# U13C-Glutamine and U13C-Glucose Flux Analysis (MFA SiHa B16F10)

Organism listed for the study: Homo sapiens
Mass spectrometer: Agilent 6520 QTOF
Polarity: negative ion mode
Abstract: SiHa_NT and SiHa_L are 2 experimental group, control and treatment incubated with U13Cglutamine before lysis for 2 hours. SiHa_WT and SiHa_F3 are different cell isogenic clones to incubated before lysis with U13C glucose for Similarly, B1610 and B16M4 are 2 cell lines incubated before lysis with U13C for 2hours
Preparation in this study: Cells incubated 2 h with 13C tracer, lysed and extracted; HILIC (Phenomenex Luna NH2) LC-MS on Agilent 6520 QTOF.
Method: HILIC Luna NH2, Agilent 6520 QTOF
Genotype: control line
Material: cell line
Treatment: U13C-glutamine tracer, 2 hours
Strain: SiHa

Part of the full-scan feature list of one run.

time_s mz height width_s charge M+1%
1664 347.093 1.2e3 6 - -
1664 223.029 1.1e3 17 - -
1665 210.920 2.2e3 12 - -
1665 434.284 1.0e3 18 - -
1665 481.164 9.9e2 11 - -
1666 603.067 1.4e3 35 1 50
1667 958.520 1.7e3 25 - -
1667 193.056 1.5e3 82 - -
1668 247.047 1.4e3 13 - -
1669 214.913 2.1e3 76 - -
1669 195.032 1.4e3 26 - -
1669 223.026 9.8e2 8 - -
1669 593.130 8.9e2 25 - -
1670 468.161 2.8e3 13 - -
1670 427.138 2.2e3 22 - -
1670 268.152 1.4e3 17 - -
1670 563.201 9.5e2 16 - -
1670 171.137 9.5e2 14 - -
1671 539.142 1.5e3 60 - -
1671 380.975 1.2e3 36 - -
1671 428.142 1.1e3 22 - -
1672 304.169 1.4e3 30 - -
1672 291.098 1.0e3 15 - -
1673 293.172 1.2e3 8 - -
1673 581.362 9.5e2 40 - -
1673 61.989 9.5e2 32 - -
1674 146.028 1.9e3 206 - -
1674 959.016 1.9e3 27 - -
1674 152.930 9.0e2 25 - -
1675 293.177 1.2e3 9 - -
1675 435.272 9.5e2 17 - -
1676 247.042 1.7e3 14 - -
1676 489.291 1.0e3 11 - -
1676 463.285 9.6e2 8 - -
1676 330.994 9.3e2 13 - -
1677 371.865 1.5e3 16 - -
1677 419.086 8.9e2 37 - -
1679 483.301 1.0e3 19 - -
1680 287.912 1.2e3 35 - -
1680 448.267 1.0e3 12 - -
1680 236.177 9.1e2 11 - -
1681 433.135 1.4e3 10 - -
1681 150.935 1.3e3 29 - -
1681 390.249 1.0e3 11 - -
1681 457.279 9.5e2 19 - -
1682 195.905 1.0e3 24 - -
1683 289.056 1.9e3 23 - -
1683 208.070 1.9e3 39 - -
1683 195.034 1.6e3 25 - -
1683 440.873 9.4e2 46 - -
1684 268.154 1.4e3 51 - -
1684 155.060 1.2e3 71 - -
1684 448.270 1.1e3 37 - -
1685 253.020 2.3e3 100 - -
1685 196.905 1.7e3 43 - -
1686 312.987 1.5e3 42 - -
1686 318.888 1.0e3 40 - -
1686 369.237 9.5e2 15 - -
1687 227.200 2.7e3 12 - -
1687 177.040 1.9e3 97 - -
1687 247.046 1.7e3 25 - -
1687 449.287 1.5e3 30 - -
1687 150.935 1.3e3 76 - -
1687 205.159 1.2e3 18 - -
1687 489.292 1.0e3 13 - -
1687 435.280 9.0e2 19 - -
1688 473.288 1.2e3 47 - -
1688 467.148 1.1e3 19 - -
1688 372.867 9.1e2 38 - -
1689 481.173 1.8e3 17 1 42
1689 517.116 1.8e3 20 - -
1689 959.524 1.2e3 47 1 75
1689 261.124 1.1e3 7 - -
1689 345.015 9.4e2 6 - -
1690 515.151 2.7e3 27 - -
1690 436.969 1.8e3 153 - -
1690 233.045 1.5e3 43 - -
1690 371.867 1.2e3 42 - -
1690 293.177 1.1e3 10 - -
1691 398.863 1.7e3 28 1 28
1691 459.298 1.1e3 11 - -
1691 997.013 1.0e3 45 - -
1692 366.887 1.3e3 72 - -
1692 446.261 9.0e2 16 - -
1693 473.845 1.4e3 194 - -
1693 713.184 9.6e2 29 1 58
1694 516.156 1.3e3 28 - -
1694 279.163 1.2e3 15 - -
1694 448.262 9.3e2 7 - -
1695 466.123 1.1e3 9 - -
1695 960.028 1.1e3 39 - -
1695 435.274 9.1e2 18 - -
1696 430.838 1.4e3 12 - -
1696 291.100 1.3e3 23 - -
1696 209.068 1.0e3 93 - -
1697 333.270 1.6e3 21 - -
1697 701.505 1.0e3 43 - -
1700 395.868 2.0e3 113 - -
1700 440.116 1.0e3 62 - -
1701 364.889 2.2e3 65 - -
